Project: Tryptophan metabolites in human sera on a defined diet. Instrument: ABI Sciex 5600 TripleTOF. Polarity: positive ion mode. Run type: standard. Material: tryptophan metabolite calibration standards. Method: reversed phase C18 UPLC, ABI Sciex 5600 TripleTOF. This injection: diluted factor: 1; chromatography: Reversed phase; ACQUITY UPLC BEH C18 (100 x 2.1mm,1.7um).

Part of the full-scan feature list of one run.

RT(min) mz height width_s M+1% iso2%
18.82 372.150 1.1e2 46 - -
18.82 201.098 1.1e2 28 - -
18.82 149.108 9.8e1 51 - -
18.82 209.139 9.7e1 18 - -
18.82 229.242 9.1e1 18 - -
18.82 85.001 8.6e1 23 - -
18.82 144.997 8.5e1 12 - -
18.82 144.080 6.0e1 23 - -
18.82 373.150 5.4e1 16 - -
18.82 158.099 5.2e1 28 - -
18.82 123.127 5.2e1 18 - -
18.90 185.135 2.2e2 16 - -
18.90 301.177 1.8e2 18 - -
18.90 371.361 1.6e2 21 - -
18.90 221.177 1.5e2 30 - -
18.90 442.361 1.4e2 16 - -
18.90 275.194 1.4e2 21 - -
18.90 233.107 1.1e2 14 - -
18.90 169.104 1.1e2 25 - -
18.90 281.170 9.3e1 16 - -
18.90 207.160 9.2e1 21 - -
18.90 240.224 8.5e1 14 - -
18.90 429.373 8.5e1 21 - -
18.90 125.118 8.4e1 23 - -
18.90 375.340 7.6e1 18 - -
18.90 227.154 7.4e1 23 - -
18.90 371.274 6.4e1 16 - -
18.94 315.212 2.3e2 28 - -
18.94 300.182 2.3e2 16 - -
18.94 288.956 2.3e2 16 - -
18.94 235.196 2.3e2 28 - -
18.94 373.321 2.2e2 16 - -
18.94 350.300 2.1e2 16 - -
18.94 167.052 2.0e2 18 - -
18.94 218.136 2.0e2 14 - -
18.94 393.258 2.0e2 14 - -
18.94 220.207 1.9e2 25 - -
18.94 97.961 1.9e2 25 - -
18.94 327.119 1.9e2 14 - -
18.94 283.209 1.9e2 16 - -
18.94 226.978 1.8e2 41 - -
18.94 295.188 1.8e2 11 - -
18.94 325.203 1.7e2 14 - -
18.94 267.153 1.7e2 21 - -
18.94 182.981 1.7e2 48 - -
18.94 157.100 1.7e2 16 - -
18.94 331.252 1.7e2 11 - -
18.94 257.277 1.6e2 18 - -
18.94 163.092 1.6e2 11 - -
18.94 487.426 1.5e2 16 - -
18.94 337.147 1.5e2 16 - -
18.94 309.242 1.5e2 16 - -
18.94 227.226 1.4e2 21 - -
18.94 313.312 1.4e2 44 - -
18.94 489.428 1.4e2 16 - -
18.94 235.159 1.4e2 23 - -
18.94 253.210 1.4e2 18 - -
18.94 489.420 1.4e2 18 - -
18.94 235.123 1.4e2 16 - -
18.94 242.311 1.3e2 18 - -
18.94 239.265 1.3e2 23 - -
18.94 179.126 1.3e2 21 - -
18.94 291.191 1.3e2 21 - -
18.94 420.373 1.3e2 28 - -
18.94 355.117 1.2e2 11 - -
18.94 249.141 1.2e2 32 - -
18.94 237.175 1.2e2 28 - -
18.94 225.114 1.2e2 11 - -
18.94 223.194 1.1e2 37 - -
18.94 178.141 1.1e2 11 - -
18.94 293.209 1.1e2 44 - -
18.94 369.234 1.1e2 16 - -
18.94 135.093 1.0e2 25 - -
18.94 268.136 1.0e2 44 - -
18.94 249.176 1.0e2 16 - -
18.94 214.136 9.7e1 18 - -
18.94 156.136 9.2e1 67 - -
18.94 353.237 9.0e1 14 - -
18.94 141.997 8.5e1 46 - -
18.94 153.070 7.9e1 18 - -
18.94 175.136 7.8e1 23 - -
18.94 223.089 7.7e1 21 - -
18.94 237.195 7.1e1 18 - -
18.94 81.059 6.1e1 32 - -
18.94 205.181 5.8e1 37 - -
18.98 175.164 5.8e1 18 - -
19.01 171.120 1.7e2 16 - -
19.01 237.138 9.5e1 9 - -
19.05 149.073 6.1e1 28 - -
19.05 145.137 6.0e1 16 - -
19.09 203.075 1.3e2 23 - -
19.09 339.312 8.3e1 18 - -
19.09 147.058 4.0e1 18 - -
19.21 214.943 1.6e2 18 - -
19.21 128.032 8.0e1 21 - -
19.21 81.527 7.7e1 12 - -
19.21 109.075 6.0e1 21 - -
19.21 70.018 5.9e1 11 - -
19.21 88.960 5.7e1 18 - -
19.21 111.020 4.4e1 21 - -
19.21 81.966 3.4e1 9 - -
19.28 65.969 7.1e1 21 - -
19.28 55.984 5.3e1 18 - -
19.28 101.957 5.1e1 21 - -
19.36 236.196 1.3e2 25 - -
19.36 97.999 1.1e2 23 - -
19.36 91.020 1.0e2 44 - -
19.36 140.975 8.5e1 23 - -
19.36 215.148 6.7e1 11 - -
19.36 167.124 6.2e1 18 - -
19.36 83.056 5.9e1 11 - -
19.36 67.939 5.7e1 18 - -
19.36 80.946 5.6e1 23 - -
19.36 72.086 4.4e1 18 - -
19.36 112.017 4.1e1 21 - -
19.40 140.083 2.3e2 32 - -
19.40 194.140 1.5e2 18 - -
19.40 157.100 1.3e2 16 - -
19.40 111.127 1.2e2 18 - -
19.40 314.186 9.5e1 18 - -
19.40 235.232 9.3e1 18 - -
19.40 109.973 9.0e1 32 - -
19.40 221.212 8.0e1 18 - -
19.40 183.983 7.3e1 21 - -
19.40 165.108 6.9e1 23 - -
19.40 156.906 6.7e1 14 - -
19.40 185.113 5.8e1 25 - -
19.40 93.078 5.2e1 18 - -
19.40 213.138 4.7e1 21 - -
19.44 138.990 1.7e2 21 - -
19.44 137.978 1.6e2 41 - -
19.44 177.074 8.2e1 25 - -
19.44 125.104 7.6e1 21 - -
19.44 153.142 6.3e1 21 - -
19.44 121.977 4.4e1 21 - -
19.47 153.109 1.8e2 9 - -
19.47 145.050 1.3e2 32 - -
19.47 327.120 9.9e1 28 - -
19.47 137.074 7.5e1 14 - -
19.47 243.912 7.2e1 16 - -
19.51 219.922 1.4e2 28 - -
19.51 235.126 8.6e1 18 - -
19.51 75.049 6.5e1 34 - -
19.51 62.987 5.7e1 25 - -
19.51 245.107 5.2e1 23 - -
19.51 123.977 5.2e1 18 - -
19.51 109.086 3.3e1 21 - -
19.55 147.968 1.3e2 9 - -
19.55 275.044 1.1e2 23 - -
19.55 150.998 7.9e1 21 - -
19.59 336.170 9.8e1 23 - -
19.59 129.967 7.5e1 21 - -
19.59 197.937 7.2e1 32 - -
19.59 130.572 4.2e1 18 - -
19.67 69.015 6.0e1 16 - -
19.67 119.966 4.9e1 18 - -
19.70 116.938 2.2e2 14 - -
19.70 186.004 1.8e2 32 - -
19.70 241.912 1.8e2 18 - -
19.70 127.470 1.8e2 14 - -
19.70 247.920 1.7e2 28 - -
19.70 149.971 1.6e2 21 - -
19.70 194.140 1.6e2 11 - -
19.70 127.979 1.4e2 21 - -
19.70 181.007 1.3e2 16 - -
19.70 121.037 1.2e2 32 - -
19.70 89.515 1.1e2 11 - -
19.70 203.075 9.6e1 23 - -
19.70 88.020 8.1e1 30 - -
19.74 237.892 1.1e2 28 - -
19.74 210.965 7.7e1 14 - -
19.74 70.947 7.4e1 23 - -
19.78 383.343 1.7e2 16 - -
19.78 372.145 1.3e2 28 - -
19.78 285.856 1.2e2 14 - -
19.78 252.856 1.2e2 11 - -
19.78 122.030 9.4e1 30 - -
19.78 144.935 8.8e1 9 - -
19.78 215.149 6.1e1 11 - -
19.78 147.059 5.9e1 23 - -
19.78 120.035 5.3e1 18 - -
19.82 260.895 1.4e2 18 - -
19.93 126.067 1.3e2 44 - -
